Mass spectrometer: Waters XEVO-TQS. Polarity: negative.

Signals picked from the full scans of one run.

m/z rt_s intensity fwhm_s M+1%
346.728 359 1.9e7 31 -
346.536 359 1.8e7 31 -
346.472 359 1.8e7 24 -
346.408 359 1.7e7 33 -
264.929 359 1.4e7 8 -
265.057 359 1.4e7 8 -
346.344 359 1.4e7 37 -
260.897 359 1.3e7 61 -
390.891 359 1.2e7 10 -
260.705 359 1.2e7 67 -
264.993 359 1.1e7 8 -
346.280 359 1.1e7 51 -
261.025 359 1.0e7 41 -
347.176 359 9.5e6 57 -
229.150 359 9.3e6 120 -
264.737 359 8.7e6 20 -
260.385 359 8.6e6 59 -
346.216 359 7.8e6 16 -
234.783 361 1.9e7 16 -
296.356 361 1.9e7 12 -
234.527 361 1.8e7 18 -
234.399 361 1.7e7 131 -
184.667 361 1.3e7 10 -
184.923 361 1.2e7 12 -
234.975 361 1.1e7 31 -
184.475 361 1.0e7 14 -
257.377 361 9.0e6 14 -
232.799 363 2.5e7 18 -
196.828 363 2.4e7 10 -
196.892 363 2.4e7 8 -
234.655 363 2.4e7 16 -
196.636 363 2.3e7 8 -
196.956 363 2.3e7 12 -
196.700 363 2.0e7 6 -
232.223 363 2.0e7 18 -
232.287 363 1.9e7 259 -
197.020 363 1.9e7 6 -
234.719 363 1.9e7 18 -
196.572 363 1.9e7 14 -
232.927 363 1.9e7 18 -
